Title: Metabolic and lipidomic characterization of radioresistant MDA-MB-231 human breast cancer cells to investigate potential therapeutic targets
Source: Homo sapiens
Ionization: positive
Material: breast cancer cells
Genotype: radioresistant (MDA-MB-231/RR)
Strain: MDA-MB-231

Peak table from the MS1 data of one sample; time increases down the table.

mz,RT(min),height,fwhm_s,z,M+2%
816.7,1.66,1.9e4,2,-,-
746.6,1.66,1.9e4,2,1,-
686.0,1.66,1.8e4,1,1,-
774.8,1.66,1.7e4,3,1,-
613.1,1.66,1.7e4,1,1,-
826.9,1.66,1.7e4,1,1,-
823.9,1.66,1.7e4,0,-,-
537.1,1.66,1.7e4,1,-,-
817.6,1.66,1.7e4,1,-,-
611.7,1.66,1.7e4,1,-,-
623.0,1.66,1.7e4,1,-,-
504.7,1.66,1.7e4,1,-,-
593.6,1.66,1.7e4,4,-,-
832.4,1.66,1.7e4,3,1,-
627.3,1.66,1.6e4,1,-,-
768.6,1.66,1.6e4,2,1,-
641.3,1.66,1.6e4,1,1,-
532.2,1.66,2.7e4,1,1,-
584.9,1.66,2.7e4,1,1,-
626.8,1.66,2.3e4,1,-,-
775.1,1.66,2.2e4,1,1,-
1042.1,1.66,2.1e4,1,1,-
627.8,1.66,2.1e4,1,1,-
820.3,1.66,2.1e4,2,-,-
816.0,1.66,2.0e4,1,-,-
834.5,1.66,1.8e4,1,1,-
595.5,1.66,1.8e4,4,-,-
784.7,1.66,1.8e4,2,-,-
576.8,1.66,1.8e4,2,-,-
583.1,1.66,1.8e4,1,-,-
485.4,1.66,1.8e4,1,-,-
744.5,1.66,1.7e4,2,-,-
591.9,1.66,1.7e4,1,-,-
595.8,1.66,1.6e4,4,-,-
611.4,1.67,1.6e4,2,-,-
1012.8,1.67,3.5e4,1,-,-
800.5,1.69,3.3e4,1,-,-
761.2,1.69,2.4e4,1,-,-
593.2,1.69,1.8e4,1,-,-
759.4,1.69,1.7e4,1,-,-
593.0,1.69,2.8e4,1,-,-
1013.8,1.69,2.2e4,3,-,-
782.7,1.69,1.9e4,1,1,-
625.8,1.69,1.8e4,1,-,-
1011.4,1.69,2.0e4,0,-,-
506.5,1.85,2.9e4,1,1,14
760.6,1.85,2.6e4,1,1,-
631.2,1.91,2.9e4,0,1,-
612.9,1.91,2.8e4,0,-,-
632.6,1.91,2.0e4,1,-,-
614.1,1.91,1.8e4,0,-,-
646.7,1.91,1.7e4,1,1,-
617.1,1.91,3.5e4,1,1,-
786.8,1.91,3.1e4,1,-,-
786.5,1.91,3.1e4,1,-,-
594.8,1.91,3.1e4,1,1,28
598.3,1.91,3.1e4,1,-,-
616.7,1.91,2.9e4,0,-,-
610.1,1.91,2.8e4,1,1,18
579.0,1.91,2.8e4,1,1,-
611.0,1.91,2.7e4,1,1,-
576.9,1.91,2.7e4,1,-,-
578.7,1.91,2.7e4,1,-,-
576.5,1.91,2.7e4,1,1,-
600.3,1.91,2.7e4,0,-,-
787.5,1.91,2.6e4,1,-,-
630.7,1.91,2.6e4,1,1,-
633.1,1.91,2.6e4,0,-,-
576.2,1.91,2.6e4,0,1,-
609.2,1.91,2.5e4,1,1,-
632.7,1.91,2.5e4,1,-,-
616.2,1.91,2.4e4,0,-,-
610.7,1.91,2.4e4,1,1,-
608.8,1.91,2.4e4,1,-,-
601.0,1.91,2.3e4,0,1,-
599.8,1.91,2.2e4,0,-,-
577.8,1.91,2.2e4,1,-,-
609.8,1.91,2.2e4,1,-,-
593.5,1.91,2.2e4,1,-,-
630.2,1.91,2.1e4,0,-,-
592.7,1.91,2.1e4,1,-,-
593.9,1.91,2.1e4,1,1,-
613.3,1.91,2.1e4,1,-,-
593.1,1.91,2.0e4,1,-,-
617.5,1.91,1.9e4,1,-,-
585.1,1.91,1.9e4,1,1,-
579.8,1.91,1.9e4,1,-,-
613.8,1.91,1.9e4,1,-,-
584.6,1.91,1.9e4,1,1,-
631.0,1.91,1.9e4,1,-,-
537.3,1.91,1.8e4,1,-,-
606.7,1.91,1.8e4,1,-,-
626.7,1.91,1.7e4,1,1,-
802.3,1.91,1.7e4,1,-,-
608.3,1.91,1.7e4,0,-,-
801.9,1.91,1.7e4,1,-,-
609.5,1.91,1.7e4,0,-,-
801.2,1.91,1.7e4,1,-,-
594.2,1.91,1.6e4,0,-,-
801.5,1.91,1.6e4,1,-,-
